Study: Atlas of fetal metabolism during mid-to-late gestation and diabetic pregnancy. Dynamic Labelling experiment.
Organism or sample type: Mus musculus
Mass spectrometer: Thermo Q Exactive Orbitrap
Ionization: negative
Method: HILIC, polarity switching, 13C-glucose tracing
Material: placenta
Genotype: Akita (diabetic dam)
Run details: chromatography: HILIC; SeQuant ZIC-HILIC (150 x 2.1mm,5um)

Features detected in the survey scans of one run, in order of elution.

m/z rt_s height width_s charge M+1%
525.1116 781 4.7e4 20 - -
145.1026 781 4.6e4 20 - -
287.0377 781 4.0e4 23 - -
337.1843 781 3.2e4 33 - -
230.0744 781 3.2e4 30 - -
145.1015 781 3.1e4 26 - -
374.1325 781 3.0e4 26 - -
565.1038 781 2.7e4 20 - -
205.0759 781 2.3e4 17 - -
448.9883 781 2.3e4 23 - -
267.0353 781 1.9e4 20 - -
480.0963 781 1.7e4 30 - -
236.1040 781 1.5e4 762 - -
504.9532 781 1.3e4 20 - -
546.0676 781 1.1e4 26 - -
389.0222 781 1.1e4 13 - -
163.0472 781 1.0e4 13 - -
329.0510 781 1.0e4 13 - -
386.1804 781 9.9e3 117 - -
466.9988 781 9.6e3 13 - -
119.0334 781 9.0e3 33 - -
281.1494 781 8.5e3 113 - -
412.9914 784 2.9e4 30 - -
210.0843 784 2.9e4 36 - -
582.9298 784 1.3e4 23 - -
200.1722 784 7.8e3 47 - -
158.0805 784 6.8e3 33 - -
568.9520 787 1.3e4 36 - -
588.9392 787 1.0e4 20 - -
518.9551 787 9.5e3 27 - -
226.1073 787 9.0e3 36 - -
229.0791 791 6.0e4 40 - -
126.0544 791 3.4e4 53 - -
264.1594 791 9.0e3 73 - -
178.9015 791 8.0e3 23 - -
234.9201 794 2.5e4 310 - -
240.8884 794 9.9e3 73 - -
440.8581 794 8.9e3 16 - -
151.0497 794 8.5e3 47 - -
281.9014 794 8.0e3 114 - -
248.0787 794 7.6e3 30 - -
307.9938 797 1.2e4 153 - -
293.8976 797 1.0e4 187 - -
238.9279 797 9.2e3 30 - -
229.9340 797 8.6e3 20 - -
192.1015 797 7.7e3 36 - -
292.8903 801 3.5e4 323 - -
347.9862 801 7.0e3 17 - -
156.9426 804 5.2e4 389 - -
136.9348 807 1.1e4 348 - -
341.1901 810 6.3e4 20 - -
233.9228 810 3.5e4 386 - -
262.1437 810 9.8e3 116 - -
141.0540 810 7.8e3 26 - -
301.0493 814 1.8e5 23 1 9
369.1961 814 1.5e5 17 1 12
156.0762 814 1.3e5 23 - -
173.9559 814 1.2e5 393 1 15
155.9453 814 8.4e4 399 - -
174.9531 814 8.3e4 368 - -
341.0414 814 7.4e4 23 - -
407.0130 814 6.4e4 23 - -
391.1783 814 5.4e4 17 - -
174.1002 814 5.2e4 26 - -
293.0620 814 4.0e4 20 - -
279.0674 814 3.8e4 23 - -
317.0230 814 3.8e4 23 - -
413.1600 814 3.0e4 17 - -
384.1904 814 2.9e4 23 - -
362.1464 814 2.9e4 23 - -
385.0312 814 2.9e4 26 - -
447.0053 814 2.6e4 23 - -
337.0257 814 2.3e4 20 - -
315.0437 814 2.2e4 23 - -
384.1282 814 2.2e4 23 - -
497.1418 814 2.0e4 13 - -
422.9871 814 2.0e4 26 - -
512.9767 814 1.9e4 23 - -
357.0155 814 1.8e4 20 - -
365.1899 814 1.4e4 13 - -
367.0206 814 1.4e4 17 - -
490.0918 814 1.3e4 17 - -
485.0240 814 1.2e4 13 - -
284.0229 814 1.1e4 23 - -
407.0468 814 1.1e4 13 - -
377.0181 814 1.1e4 13 - -
135.0283 814 1.0e4 36 - -
211.0589 817 2.9e4 23 - -
284.0705 817 2.5e4 23 - -
173.1107 817 2.4e4 20 - -
251.0516 817 2.1e4 20 - -
173.0967 817 1.9e4 20 - -
257.0854 817 1.5e4 20 - -
194.0324 817 1.4e4 20 - -
251.0929 817 1.4e4 20 - -
424.1209 817 1.3e4 17 - -
173.0928 817 1.0e4 17 - -
350.0420 817 9.2e3 17 - -
461.1579 817 8.7e3 197 - -
381.2014 820 1.8e4 200 - -
235.1803 820 1.0e4 278 - -
132.0780 820 9.4e3 13 - -
172.9275 820 8.6e3 107 - -
222.0959 820 8.0e3 13 - -
172.9641 820 7.7e3 73 - -
343.0620 820 7.2e3 23 - -
305.2142 824 9.9e3 293 - -
172.9910 824 8.6e3 165 - -
200.1722 824 7.9e3 36 - -
211.1074 824 7.0e3 43 - -
131.0349 827 1.9e4 70 - -
199.0055 827 1.8e4 662 - -
272.9207 827 1.0e4 30 - -
506.8296 827 7.8e3 23 - -
144.9738 830 4.9e4 117 - -
235.1200 830 4.4e4 507 - -
416.8407 830 2.3e4 93 - -
209.0892 830 2.1e4 140 - -
294.1778 830 1.7e4 861 - -
258.9022 830 1.4e4 210 - -
210.0790 830 1.2e4 40 - -
236.9202 830 1.0e4 160 - -
292.1907 830 1.0e4 103 - -
146.0443 830 9.0e3 53 - -
144.0650 830 6.8e3 46 - -
220.9348 834 4.3e4 687 - -
194.9384 834 3.6e4 509 - -
156.9536 834 3.3e4 250 - -
144.0439 834 2.9e4 818 - -
222.9254 834 1.2e4 100 - -
321.8938 834 1.1e4 180 - -
359.8899 834 1.0e4 203 - -
253.9049 834 1.0e4 133 - -
299.2578 834 8.6e3 53 - -
347.9861 834 8.2e3 47 - -
348.8809 834 7.9e3 33 - -
87.0549 834 6.7e3 43 - -
417.9735 837 2.8e4 223 - -
304.8996 837 2.1e4 84 - -
426.8575 837 1.3e4 210 - -
262.9182 837 1.1e4 197 - -
220.9171 837 1.0e4 77 - -
248.0788 837 9.4e3 40 - -
322.8837 837 9.0e3 50 - -
280.8811 837 7.8e3 40 - -
216.9205 837 7.5e3 37 - -
120.0439 837 6.9e3 20 - -
173.0076 837 6.4e3 26 - -
294.9022 840 1.2e5 210 - -
400.8662 840 4.9e4 133 - -
440.8581 840 1.7e4 53 - -
166.0454 840 1.6e4 211 - -
343.8947 840 1.5e4 143 - -
197.9564 840 1.3e4 711 - -
109.9404 840 1.0e4 46 - -
260.8786 840 8.6e3 67 - -
361.0027 840 7.1e3 16 - -
370.8702 843 1.0e4 107 - -
229.9340 843 9.8e3 173 - -
221.1169 843 9.4e3 206 - -
526.8165 843 8.1e3 30 - -
98.9504 843 7.5e3 70 - -
334.8946 847 1.0e5 200 1 8
137.9389 847 4.7e4 171 - -
274.9239 847 1.1e4 164 - -
178.9015 847 7.3e3 17 - -
312.9129 850 4.9e4 230 - -
350.8686 850 3.6e4 190 - -
327.9837 850 1.1e4 263 - -
523.9369 850 8.5e3 91 - -
182.9298 850 8.4e3 33 - -
368.8818 850 7.9e3 53 - -
125.0593 850 7.4e3 30 - -
235.1326 850 7.1e3 23 - -
221.1534 853 1.7e4 729 - -
483.9449 853 1.6e4 193 - -
203.0556 853 9.0e3 60 - -
286.8892 853 7.4e3 53 - -
153.0905 853 6.9e3 50 - -
192.1015 853 6.7e3 20 - -
460.8443 857 1.9e4 193 - -
215.0913 857 6.6e3 43 - -
201.0866 860 1.3e4 17 - -
433.9472 860 1.0e4 130 - -
244.1652 863 3.3e4 23 - -
246.0560 863 1.1e4 57 - -
180.9246 863 8.0e3 40 - -
398.8709 867 1.2e4 190 - -
134.8930 867 1.1e4 60 - -
442.8306 867 1.1e4 336 - -
127.0133 867 7.5e3 47 - -
499.9186 867 7.3e3 33 - -
128.0701 867 6.7e3 67 - -
192.0738 870 2.4e4 23 - -
315.0647 870 2.1e4 20 - -
358.8789 870 1.9e4 452 - -
355.0572 870 1.2e4 17 - -
149.0592 870 6.6e3 27 - -
209.1006 874 6.1e4 23 - -
249.0932 874 2.4e4 23 - -
